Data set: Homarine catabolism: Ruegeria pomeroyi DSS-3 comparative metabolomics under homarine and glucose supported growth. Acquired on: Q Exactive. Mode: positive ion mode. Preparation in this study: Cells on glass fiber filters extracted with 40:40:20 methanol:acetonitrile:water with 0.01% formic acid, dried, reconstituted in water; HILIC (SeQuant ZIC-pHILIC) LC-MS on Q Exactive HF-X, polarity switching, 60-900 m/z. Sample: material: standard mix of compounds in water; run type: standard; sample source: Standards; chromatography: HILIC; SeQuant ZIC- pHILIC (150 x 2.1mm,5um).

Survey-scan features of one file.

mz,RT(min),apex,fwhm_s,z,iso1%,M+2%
120.0557,6.81,6.5e4,5,-,-,-
292.1395,6.81,6.3e4,4,-,-,-
91.0548,6.81,6.0e4,34,-,-,-
133.0761,6.81,5.9e4,4,-,-,-
198.1236,6.81,5.6e4,4,-,-,-
173.0819,6.81,5.6e4,5,-,-,-
172.1086,6.81,5.3e4,11,-,-,-
96.0561,6.81,5.3e4,23,-,-,-
100.0397,6.81,4.9e4,31,-,-,-
270.1468,6.81,4.7e4,6,-,-,-
113.1076,6.81,4.5e4,7,-,-,-
156.1132,6.81,4.5e4,3,-,-,-
93.0452,6.81,4.5e4,11,-,-,-
228.1238,6.81,4.3e4,4,-,-,-
85.0402,6.81,3.8e4,8,-,-,-
127.0504,6.81,3.6e4,11,-,-,-
244.1181,6.81,3.5e4,18,-,-,-
153.0658,6.81,3.5e4,5,-,-,-
191.1283,6.81,3.3e4,8,-,-,-
162.0765,6.81,3.2e4,8,-,-,-
260.1243,6.81,3.2e4,11,-,-,-
146.0811,6.81,3.0e4,5,-,-,-
170.1287,6.81,2.8e4,15,-,-,-
127.0616,6.81,2.7e4,11,-,-,-
211.1078,6.81,2.6e4,11,-,-,-
117.1025,6.81,2.6e4,20,-,-,-
185.1284,6.81,2.5e4,17,-,-,-
147.0804,6.84,4.5e4,43,-,-,-
343.0999,6.84,3.9e4,25,-,-,-
197.1284,6.84,2.2e4,13,-,-,-
235.0806,6.86,4.7e4,40,-,-,-
299.1100,6.86,3.7e4,13,-,-,-
166.0498,6.86,2.0e4,32,-,-,-
478.8647,6.86,1.9e4,12,-,-,-
214.1437,6.86,1.7e4,20,-,-,-
97.0513,6.87,1.7e4,5,-,-,-
277.0950,6.89,3.6e4,27,-,-,-
150.0268,6.89,2.8e4,32,-,-,-
352.2593,6.89,2.3e4,24,-,-,-
130.0612,6.89,2.2e4,18,-,-,-
198.1124,6.89,1.9e4,28,-,-,-
70.0659,6.90,7.1e4,31,-,-,-
112.0621,6.90,6.8e4,17,-,-,-
154.0443,6.90,2.2e4,11,-,-,-
226.0533,6.90,2.2e4,17,-,-,-
186.1854,6.90,2.1e4,21,-,-,-
153.0910,6.90,2.1e4,8,-,-,-
105.0677,6.90,1.9e4,29,-,-,-
67.0298,6.90,1.8e4,14,-,-,-
403.1117,6.90,1.8e4,17,-,-,-
192.0243,6.92,5.7e4,18,-,-,-
193.0948,6.92,5.0e4,15,-,-,-
445.1648,6.92,2.8e4,29,-,-,-
112.1124,6.92,2.8e4,90,-,-,-
62.9825,6.92,2.6e4,10,-,-,-
392.2872,6.92,2.4e4,15,-,-,-
151.0726,6.92,2.4e4,14,-,-,-
142.1169,6.92,1.8e4,5,-,-,-
124.0394,6.92,1.8e4,9,-,-,-
405.1993,6.92,1.7e4,29,-,-,-
156.1019,6.94,4.9e4,82,-,-,-
243.2067,6.94,3.5e4,14,-,-,-
297.0944,6.94,2.7e4,17,-,-,-
162.0088,6.94,2.6e4,82,-,-,-
189.1386,6.94,2.3e4,8,-,-,-
115.0215,6.94,2.3e4,9,-,-,-
148.0869,6.95,1.8e4,6,-,-,-
88.0763,6.97,1.9e5,57,-,-,-
72.0815,6.97,1.1e5,39,-,-,-
116.1073,6.97,4.1e4,67,-,-,-
105.0372,6.97,3.7e4,11,-,-,-
236.0729,6.97,3.6e4,37,-,-,-
163.0754,6.97,3.3e4,12,-,-,-
97.0653,6.97,2.7e4,16,-,-,-
287.1100,6.97,2.3e4,9,-,-,-
168.1231,6.97,2.3e4,7,-,-,-
144.1382,6.97,2.2e4,12,-,-,-
174.1125,6.97,2.1e4,23,-,-,-
146.0812,6.97,2.0e4,6,-,-,-
188.1282,6.97,2.0e4,9,-,-,-
151.0578,6.98,1.1e5,9,-,-,-
194.0224,6.98,7.5e4,9,-,-,-
315.3006,6.98,5.4e4,45,-,-,-
98.0968,6.98,3.8e4,14,-,-,-
182.0480,6.98,3.5e4,32,-,-,-
108.0560,6.98,2.0e4,6,-,-,-
245.0954,6.98,2.0e4,26,-,-,-
246.1334,6.98,1.9e4,7,-,-,-
141.0771,6.98,1.6e4,8,-,-,-
96.0449,7.00,4.9e4,25,-,-,-
198.1235,7.00,3.0e4,7,-,-,-
124.0759,7.00,2.8e4,15,-,-,-
233.9147,7.00,2.5e4,36,-,-,-
85.0113,7.00,2.1e4,7,-,-,-
87.0269,7.01,1.7e5,15,-,-,-
125.0824,7.01,9.3e4,21,-,-,-
91.0507,7.01,6.4e4,89,-,-,-
106.0490,7.01,5.3e4,15,-,-,-
400.8873,7.01,3.3e4,21,-,-,-
316.2845,7.01,3.0e4,14,-,-,-
153.0772,7.01,2.5e4,8,-,-,-
169.0971,7.01,2.2e4,10,-,-,-
149.0599,7.01,2.1e4,10,-,-,-
311.2329,7.01,2.1e4,26,-,-,-
228.0356,7.03,1.8e5,16,-,-,-
151.0579,7.03,1.3e5,7,-,-,-
85.0766,7.03,5.6e4,10,-,-,-
443.2571,7.03,5.5e4,12,-,-,-
134.0313,7.03,3.8e4,16,-,-,-
222.1124,7.03,3.1e4,20,-,-,-
288.2896,7.03,2.2e4,29,-,-,-
211.1076,7.03,2.0e4,10,-,-,-
124.0871,7.05,7.9e4,10,-,-,-
105.0566,7.05,6.0e4,10,-,-,-
123.0665,7.05,3.8e4,7,-,-,-
227.0526,7.05,3.4e4,14,-,-,-
149.0821,7.05,3.3e4,6,-,-,-
89.0351,7.05,2.7e4,12,-,-,-
210.0583,7.05,2.2e4,17,-,-,-
186.0761,7.05,2.0e4,5,-,-,-
61.0114,7.06,1.2e5,17,-,-,-
152.0474,7.06,7.0e4,50,-,-,-
89.0715,7.06,4.9e4,36,-,-,-
191.0849,7.06,4.1e4,7,-,-,-
154.0976,7.06,3.8e4,7,-,-,-
159.0764,7.06,3.0e4,15,-,-,-
199.1805,7.06,2.0e4,44,-,-,-
226.1074,7.06,2.0e4,7,-,-,-
124.8975,7.08,7.7e4,15,-,-,-
388.1898,7.08,6.5e4,17,-,-,-
151.0550,7.08,5.4e4,6,-,-,-
213.0933,7.08,3.3e4,14,-,-,-
84.0580,7.08,2.3e4,41,-,-,-
126.8955,7.09,8.0e4,12,-,-,-
112.0509,7.09,4.6e4,9,-,-,-
98.0969,7.09,4.6e4,9,-,-,-
384.1683,7.09,4.5e4,7,-,-,-
84.0814,7.09,3.8e4,17,-,-,-
202.1550,7.11,1.0e5,17,-,-,-
123.0406,7.11,4.3e4,5,-,-,-
69.0454,7.11,3.9e4,70,-,-,-
384.3581,7.13,5.6e4,27,-,-,-
88.1126,7.13,3.4e4,14,-,-,-
166.0863,7.13,3.2e4,87,-,-,-
440.1581,7.14,7.4e4,12,-,-,-
280.1754,7.14,5.8e4,11,-,-,-
190.0499,7.14,4.5e4,49,-,-,-
425.3004,7.14,3.6e4,11,-,-,-
336.1652,7.17,1.3e5,9,-,-,-
223.0965,7.17,8.6e4,99,-,-,-
139.0179,7.17,7.8e4,5,-,-,-
134.1062,7.17,4.0e4,8,-,-,-
191.1107,7.19,1.0e5,50,-,-,-
394.1706,7.19,8.9e4,12,-,-,-
391.2841,7.19,8.8e4,26,-,-,-
131.0704,7.19,8.2e4,22,-,-,-
127.4451,7.19,6.0e4,8,-,-,-
349.1611,7.20,9.3e4,17,-,-,-
84.0562,7.20,4.7e4,19,-,-,-
87.1003,7.22,2.1e5,19,-,-,-
100.0761,7.22,2.0e5,116,-,-,-
173.1285,7.22,1.6e5,20,-,-,-
496.1454,7.22,9.1e4,14,-,-,-
126.9982,7.22,8.5e4,9,-,-,-
370.2335,7.22,6.5e4,14,-,-,-
145.9855,7.22,3.9e4,47,-,-,-
127.0462,7.23,1.5e5,16,-,-,-
422.2018,7.23,1.3e5,14,-,-,-
417.1333,7.23,1.3e5,22,-,-,-
127.1482,7.23,1.3e5,8,-,-,-
127.0992,7.23,1.3e5,9,-,-,-
366.2117,7.23,1.1e5,9,-,-,-
373.1637,7.23,6.8e4,6,-,-,-
325.1137,7.25,1.1e5,22,-,-,-
126.9964,7.25,7.8e4,8,-,-,-
105.0452,7.25,6.9e4,9,-,-,-
229.1217,7.26,1.3e5,20,-,-,-
122.0715,7.26,1.0e5,9,-,-,-
201.0904,7.26,8.8e4,15,-,-,-
420.2715,7.26,8.3e4,14,-,-,-
102.0918,7.28,8.2e4,18,-,-,-
180.1594,7.28,7.6e4,29,-,-,-
365.2044,7.30,2.0e5,16,-,-,-
572.1587,7.30,1.4e5,10,-,-,-
320.1500,7.30,1.1e5,8,-,-,-
69.0706,7.30,9.0e4,13,-,-,-
405.0759,7.30,8.1e4,12,-,-,-
315.1945,7.30,7.5e4,7,-,-,-
189.0758,7.30,7.0e4,18,-,-,-
87.0923,7.30,6.1e4,9,-,-,-
185.0630,7.31,1.8e5,16,-,-,-
322.1065,7.33,2.2e5,13,-,-,-
128.0788,7.33,1.8e5,12,-,-,-
210.0792,7.33,1.1e5,17,-,-,-
68.0250,7.34,1.0e5,16,-,-,-
225.2074,7.36,1.5e5,70,-,-,-
123.8998,7.36,7.3e4,21,-,-,-
247.0723,7.38,1.0e5,18,-,-,-
205.1207,7.38,9.5e4,6,-,-,-
126.7012,7.38,9.4e4,14,-,-,-
